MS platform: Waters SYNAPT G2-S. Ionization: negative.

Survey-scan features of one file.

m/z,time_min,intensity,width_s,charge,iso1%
181.050,1.97,4.0e4,4,1,9
274.093,1.97,1.2e4,3,-,-
163.040,1.97,9.1e3,4,-,-
135.045,1.97,5.3e3,4,-,-
329.030,1.99,3.5e4,4,-,-
187.007,1.99,7.5e3,4,-,-
399.093,1.99,6.0e3,3,-,-
593.152,1.99,5.6e3,4,-,-
433.114,2.00,4.8e4,4,1,21
144.045,2.00,3.1e4,7,1,10
372.094,2.00,1.6e4,5,-,-
324.073,2.00,1.5e4,3,-,-
303.018,2.00,1.4e4,4,-,-
414.141,2.00,1.3e4,7,-,-
299.077,2.00,1.1e4,5,-,-
188.035,2.00,1.0e4,6,-,-
223.061,2.00,8.2e3,5,-,-
227.997,2.00,7.3e3,4,-,-
335.134,2.00,7.1e3,5,1,17
306.102,2.00,6.3e3,5,-,-
301.056,2.02,1.7e4,5,-,-
355.067,2.02,7.9e3,10,1,18
137.024,2.02,6.4e3,5,-,-
242.997,2.05,2.4e5,4,-,-
285.062,2.05,1.6e5,4,-,-
163.040,2.05,6.9e4,4,1,8
278.107,2.05,2.0e4,4,-,-
621.111,2.05,2.0e4,5,1,29
119.050,2.05,1.2e4,8,-,-
329.088,2.05,9.8e3,4,-,-
244.993,2.05,7.4e3,4,-,-
415.162,2.05,5.7e3,5,1,25
445.078,2.05,5.5e3,5,-,-
313.056,2.05,5.4e3,6,-,-
336.073,2.07,2.0e5,3,1,13
160.040,2.07,3.4e4,3,1,9
247.028,2.07,2.9e4,4,1,11
175.025,2.07,2.4e4,5,1,6
113.024,2.07,1.7e4,5,1,6
190.054,2.07,7.0e3,6,1,13
365.145,2.07,6.5e3,5,-,-
675.161,2.07,5.4e3,3,-,-
273.008,2.08,3.7e5,4,1,8
275.023,2.08,8.9e4,4,1,9
193.050,2.08,8.1e4,4,1,9
245.012,2.08,5.7e4,4,1,11
272.060,2.08,4.0e4,3,-,-
230.997,2.08,3.8e4,5,1,8
333.029,2.08,1.1e4,4,-,-
134.037,2.08,7.8e3,3,-,-
178.027,2.08,7.5e3,3,-,-
293.016,2.08,7.4e3,5,-,-
239.056,2.08,6.7e3,6,-,-
172.991,2.10,5.5e5,6,1,5
258.992,2.10,1.1e5,4,1,7
179.035,2.10,2.5e4,4,1,8
293.124,2.10,1.5e4,9,1,11
151.040,2.10,1.4e4,4,-,-
233.012,2.10,8.9e3,4,-,-
135.045,2.10,8.4e3,4,1,9
175.061,2.12,2.2e5,3,-,-
158.082,2.12,6.4e4,4,1,7
115.040,2.12,2.8e4,3,-,-
582.090,2.12,2.8e4,3,-,-
162.056,2.12,1.2e4,4,-,-
113.060,2.12,1.1e4,3,-,-
341.088,2.12,8.9e3,6,1,20
270.992,2.12,8.9e3,4,-,-
157.050,2.12,5.6e3,3,-,-
153.019,2.13,1.2e4,4,-,-
455.070,2.13,9.4e3,4,-,-
319.140,2.13,7.3e3,4,-,-
433.114,2.13,5.0e3,5,1,33
239.997,2.15,2.3e4,3,1,10
294.102,2.15,2.1e4,3,-,-
220.062,2.15,7.0e3,4,-,-
218.997,2.15,5.9e3,5,-,-
348.130,2.15,5.0e3,7,-,-
245.013,2.17,1.8e6,6,1,8
305.070,2.17,6.0e4,3,1,11
252.087,2.17,5.5e4,6,1,10
165.055,2.17,4.7e4,6,1,9
443.168,2.17,4.0e4,4,-,-
203.002,2.17,2.6e4,4,-,-
513.015,2.17,1.0e4,3,-,-
281.114,2.17,9.8e3,5,-,-
121.065,2.17,9.7e3,5,-,-
291.103,2.17,9.3e3,4,-,-
241.119,2.17,5.3e3,5,-,-
387.166,2.19,8.7e4,5,1,15
633.187,2.19,7.0e3,5,-,-
375.131,2.19,6.1e3,5,-,-
266.994,2.19,5.0e3,6,-,-
308.099,2.20,1.2e5,5,1,10
158.082,2.20,2.8e4,5,-,-
215.002,2.20,2.6e4,5,1,9
261.007,2.20,2.3e4,5,1,9
246.992,2.20,1.7e4,11,1,9
261.088,2.20,1.7e4,5,-,-
463.089,2.20,1.1e4,5,-,-
230.103,2.20,8.3e3,4,-,-
188.093,2.20,6.4e3,5,-,-
403.198,2.20,4.8e3,6,1,28
204.981,2.23,7.6e4,7,1,6
242.997,2.23,1.7e4,7,1,11
125.024,2.23,8.7e3,7,1,8
446.994,2.25,8.3e3,3,1,19
162.056,2.25,6.4e3,9,-,-
431.193,2.25,4.9e3,5,-,-
212.002,2.27,1.3e6,7,1,7
399.166,2.27,1.3e4,4,1,20
500.135,2.27,8.4e3,3,-,-
178.051,2.28,6.7e5,4,1,7
134.061,2.28,1.4e5,7,1,8
319.140,2.28,2.6e4,3,1,14
269.114,2.28,2.6e4,3,-,-
364.140,2.28,2.1e4,3,-,-
132.045,2.28,1.0e4,7,1,7
210.077,2.28,9.9e3,3,-,-
287.125,2.28,5.7e3,8,-,-
222.080,2.28,5.2e3,3,-,-
429.083,2.30,3.5e5,4,1,18
188.986,2.30,2.4e5,8,1,5
404.193,2.30,1.3e5,4,1,15
253.051,2.30,1.1e5,4,1,12
230.997,2.30,7.8e4,11,1,8
642.093,2.30,6.5e4,4,1,28
109.029,2.30,3.0e4,9,1,6
175.025,2.30,2.5e4,4,1,6
242.013,2.30,1.7e4,5,1,12
113.024,2.30,1.4e4,4,-,-
617.203,2.30,1.1e4,4,-,-
151.040,2.30,7.1e3,14,1,9
415.160,2.30,6.0e3,4,-,-
295.130,2.32,2.3e5,3,1,12
508.140,2.32,7.9e3,3,-,-
287.023,2.32,6.2e3,4,-,-
305.070,2.32,4.8e3,6,-,-
401.182,2.33,6.7e4,4,1,17
459.094,2.33,3.2e4,3,1,23
332.081,2.33,1.1e4,3,-,-
283.061,2.33,7.4e3,3,-,-
672.104,2.33,4.9e3,4,-,-
708.130,2.35,6.3e4,3,1,28
387.166,2.35,2.9e4,4,-,-
129.055,2.35,1.2e4,4,-,-
461.073,2.35,7.3e3,4,-,-
348.087,2.37,2.7e5,5,1,11
495.120,2.37,3.0e4,5,-,-
727.124,2.37,9.4e3,5,-,-
314.099,2.37,7.1e3,5,-,-
371.135,2.39,6.2e4,4,1,15
222.026,2.39,5.2e4,4,-,-
213.077,2.39,7.5e3,5,-,-
404.193,2.41,3.8e5,4,1,15
617.203,2.41,2.1e4,4,1,30
256.065,2.41,7.0e3,4,-,-
595.131,2.41,5.6e3,7,1,32
347.135,2.43,9.2e3,5,1,21
301.140,2.43,8.2e3,6,-,-
180.066,2.43,8.1e3,3,-,-
415.161,2.43,6.5e3,5,1,18
565.121,2.43,6.1e3,5,1,28
625.142,2.43,6.1e3,6,1,39
250.072,2.45,5.5e4,4,1,13
132.030,2.45,1.2e4,3,-,-
295.130,2.47,8.9e3,4,-,-
299.077,2.48,4.8e4,4,1,13
243.123,2.48,6.8e3,3,-,-
170.082,2.48,5.6e3,4,-,-
293.016,2.50,1.4e4,5,1,10
113.024,2.50,8.0e3,5,1,4
217.108,2.50,6.4e3,5,1,12
193.035,2.50,6.0e3,5,-,-
240.124,2.50,4.9e3,4,-,-
431.099,2.52,2.2e5,4,1,18
863.205,2.52,4.1e4,4,1,40
172.098,2.52,3.1e4,3,-,-
435.141,2.52,2.0e4,3,-,-
255.066,2.52,1.7e4,4,1,19
130.087,2.52,1.5e4,3,-,-
146.061,2.52,1.4e4,5,-,-
190.051,2.52,1.3e4,6,-,-
121.029,2.52,1.3e4,4,-,-
175.025,2.52,1.2e4,5,1,7
239.092,2.52,7.0e3,4,-,-
222.077,2.52,6.2e3,4,-,-
131.071,2.52,5.7e3,3,-,-
192.066,2.53,7.9e4,4,1,10
225.113,2.53,1.3e4,4,1,13
275.023,2.53,7.3e3,11,1,10
535.183,2.53,6.0e3,3,-,-
201.113,2.53,5.1e3,4,-,-
307.140,2.55,5.3e4,5,1,10
224.093,2.55,2.9e4,4,-,-
253.035,2.55,2.3e4,5,1,12
416.193,2.55,1.7e4,5,1,19
319.140,2.55,1.0e4,5,-,-
130.998,2.55,9.3e3,5,-,-
403.197,2.55,8.0e3,5,-,-
293.063,2.55,7.9e3,5,1,10
463.089,2.55,6.9e3,6,-,-
103.003,2.55,6.0e3,6,-,-
218.997,2.57,9.7e3,11,1,8
174.023,2.57,8.9e3,4,-,-
418.208,2.61,9.3e4,3,-,-
172.991,2.61,5.3e4,11,1,6
273.007,2.61,1.6e4,14,1,14
429.082,2.63,7.7e4,3,1,18
253.051,2.63,7.1e3,4,1,18
252.051,2.63,7.1e3,3,-,-
242.996,2.63,6.4e3,15,-,-
163.039,2.65,1.5e4,4,1,9
399.166,2.65,8.7e3,5,1,21
119.050,2.65,8.5e3,4,-,-
172.097,2.67,1.2e5,4,1,7
130.087,2.67,7.6e4,4,-,-
159.066,2.67,2.6e4,4,-,-
295.129,2.67,2.4e4,3,1,15
115.076,2.67,8.1e3,6,-,-
363.129,2.67,7.6e3,4,1,22
405.213,2.67,5.1e3,4,1,26
214.108,2.68,1.5e4,5,1,11
416.193,2.68,1.2e4,6,-,-
347.134,2.68,9.0e3,5,1,15
215.092,2.68,7.7e3,4,1,7
189.076,2.70,5.6e4,4,1,7
129.055,2.70,9.7e3,4,-,-
206.082,2.72,5.5e3,3,-,-
371.134,2.72,4.8e3,4,1,17
283.082,2.73,3.7e4,3,-,-
360.148,2.73,1.0e4,5,1,21
258.991,2.73,7.5e3,14,-,-
113.024,2.73,6.3e3,5,-,-
254.049,2.73,4.8e3,5,-,-
182.082,2.75,2.5e5,4,1,7
173.081,2.75,8.5e3,5,-,-
194.046,2.78,1.6e5,4,1,8
150.056,2.78,1.1e5,4,1,6
231.077,2.80,1.2e5,3,1,11
347.134,2.80,1.8e4,5,1,17
380.062,2.80,6.8e3,15,1,21
479.120,2.80,6.3e3,7,-,-
399.166,2.82,1.6e4,4,1,18
431.098,2.83,2.4e5,4,1,18
863.205,2.83,1.7e4,3,1,47
374.136,2.83,1.3e4,4,-,-
170.082,2.83,9.6e3,4,-,-
453.080,2.83,7.2e3,4,1,28
380.175,2.83,6.3e3,5,1,14
203.001,2.85,4.5e4,23,1,8
375.166,2.85,8.2e3,4,-,-
253.050,2.85,4.8e3,4,-,-
345.155,2.87,6.0e3,11,-,-
549.162,2.87,5.8e3,4,1,26
401.181,2.88,1.8e4,5,1,19
297.097,2.88,1.0e4,4,-,-
184.097,2.90,7.0e5,3,1,7
212.002,2.90,2.2e5,13,1,7
245.012,2.90,1.6e5,13,1,8
242.139,2.90,6.5e4,4,1,10
172.097,2.90,3.7e4,4,-,-
303.181,2.90,2.3e4,4,1,14
403.197,2.90,1.1e4,7,1,22
430.208,2.92,1.6e4,4,-,-
140.108,2.92,1.1e4,5,-,-
194.081,2.92,5.6e3,4,-,-
616.205,2.92,5.0e3,4,-,-
445.078,2.94,2.9e5,5,1,18
891.163,2.94,2.5e5,5,1,39
269.045,2.94,1.2e5,5,1,13
658.088,2.94,2.2e4,6,1,29
175.024,2.94,1.9e4,5,1,7
877.184,2.94,1.7e4,5,1,44
113.024,2.94,8.8e3,5,-,-
913.145,2.94,6.7e3,5,1,43
165.055,2.96,4.4e4,5,1,8
147.045,2.96,1.8e4,5,-,-
253.050,2.96,1.7e4,4,-,-
240.124,2.96,7.9e3,4,1,14
361.150,2.98,1.2e4,5,1,21
475.088,2.98,6.8e3,5,1,29
228.124,2.98,5.1e3,3,-,-
217.108,3.00,1.2e5,4,1,9
345.155,3.00,1.0e4,4,1,16
171.102,3.00,5.4e3,6,-,-
164.035,3.03,5.0e3,4,-,-
219.123,3.05,2.0e4,4,1,12
447.093,3.07,2.0e5,4,1,18
349.150,3.07,1.4e5,4,1,11
271.061,3.07,3.0e4,4,1,12
895.195,3.07,2.9e4,4,-,-
175.024,3.07,9.3e3,5,-,-
797.251,3.07,8.4e3,4,-,-
228.124,3.07,7.0e3,4,1,15
660.104,3.07,4.8e3,4,1,30
172.098,3.08,3.0e5,4,1,6
367.185,3.08,1.4e4,4,1,19
128.108,3.08,7.9e3,4,-,-
320.117,3.08,7.9e3,8,1,15
642.181,3.08,5.8e3,4,1,29
222.077,3.10,6.8e3,13,1,14
308.077,3.10,5.3e3,5,-,-
201.113,3.15,1.2e4,5,1,10
183.102,3.15,6.9e3,6,-,-
591.172,3.16,6.3e3,5,-,-
175.097,3.18,1.1e4,4,-,-
204.066,3.20,6.1e4,3,1,11
361.150,3.20,2.1e4,4,1,15
347.135,3.20,1.3e4,4,1,19
244.119,3.20,9.8e3,4,-,-
281.114,3.22,1.1e5,4,1,11
242.139,3.22,1.7e4,4,1,13
237.124,3.22,8.6e3,4,-,-
477.176,3.25,3.6e4,4,1,26
383.171,3.25,3.3e4,4,1,18
345.119,3.25,8.7e3,4,-,-
385.187,3.27,1.4e4,4,1,17
303.108,3.27,5.4e3,4,-,-
445.078,3.30,6.1e4,6,1,18
269.045,3.30,8.8e3,8,1,20
467.060,3.30,5.4e3,7,1,24
265.119,3.33,2.3e4,5,1,12
477.177,3.35,8.0e4,5,1,21
361.150,3.35,2.2e4,5,1,18
121.029,3.35,2.0e4,6,1,8
237.040,3.35,7.9e3,5,-,-
206.082,3.36,3.9e5,5,1,9
162.092,3.36,1.1e4,5,1,13
277.129,3.36,5.5e3,7,1,12
385.187,3.38,2.8e4,4,1,18
435.154,3.38,1.6e4,4,1,23
295.082,3.38,1.5e4,4,1,15
399.166,3.40,9.2e3,4,1,17
433.208,3.40,7.6e3,4,1,19
405.213,3.43,8.0e3,6,1,18
325.140,3.47,5.0e4,5,1,14
266.140,3.47,8.7e3,5,-,-
387.202,3.48,3.5e5,8,1,15
449.109,3.48,4.7e4,5,1,21
775.413,3.48,4.0e4,5,1,35
837.319,3.48,1.8e4,4,-,-
273.077,3.48,1.6e4,5,1,13
797.394,3.48,6.7e3,7,1,41
201.113,3.51,5.3e3,6,1,13
445.077,3.53,2.4e4,6,1,21
277.129,3.53,1.2e4,6,-,-
447.093,3.56,2.8e4,5,1,19
242.140,3.56,5.2e3,4,1,12
385.186,3.58,6.5e3,4,1,23
325.092,3.60,1.3e4,4,1,17
593.188,3.60,7.8e3,4,1,32
144.045,3.62,3.9e4,4,1,8
306.137,3.62,8.5e3,4,1,17
377.145,3.62,7.2e3,5,1,17
383.171,3.62,5.8e3,4,1,21
216.124,3.65,4.3e4,5,-,-
277.129,3.65,2.2e4,5,1,15
116.035,3.65,1.1e4,5,-,-
449.109,3.67,7.6e3,5,1,30
417.119,3.70,5.5e4,5,1,20
269.045,3.70,8.3e3,6,1,15
445.077,3.71,7.8e3,7,1,23
289.165,3.73,6.9e3,5,1,15
204.066,3.75,7.0e5,5,1,9
160.076,3.75,2.4e5,5,1,8
431.122,3.75,4.9e4,5,1,21
103.055,3.75,1.8e4,5,1,8
130.066,3.75,1.7e4,5,1,10
132.081,3.75,1.4e4,5,1,10
652.161,3.75,1.0e4,5,1,36
117.070,3.75,8.4e3,5,1,10
355.103,3.75,7.0e3,4,1,20
389.218,3.76,1.4e4,7,1,22
447.093,3.78,4.4e4,5,1,19
295.129,3.78,3.3e4,4,1,15
417.119,3.83,2.0e5,5,1,18
835.246,3.83,1.6e4,5,1,43
242.139,3.83,6.6e3,6,1,18
857.228,3.83,5.8e3,5,-,-
439.101,3.83,5.0e3,5,1,21
203.001,3.85,1.6e4,25,-,-
321.155,3.85,8.5e3,5,-,-
256.155,3.88,5.5e3,6,1,16
254.139,3.90,5.3e4,5,1,13
383.171,3.90,1.3e4,5,1,21
505.099,3.96,1.1e4,5,1,24
465.198,4.02,4.8e3,5,1,20
187.097,4.03,9.6e4,6,1,7
125.097,4.03,1.3e4,6,1,10
209.079,4.03,1.2e4,6,1,11
461.073,4.03,5.9e3,6,1,27
170.082,4.06,4.9e3,5,-,-
237.124,4.08,3.3e4,5,1,12
203.128,4.08,1.1e4,6,1,11
341.124,4.08,9.4e3,5,1,17
195.114,4.08,6.3e3,5,-,-
485.167,4.10,1.4e4,4,1,25
349.002,4.13,1.0e4,23,1,18
387.166,4.20,7.8e3,6,1,22
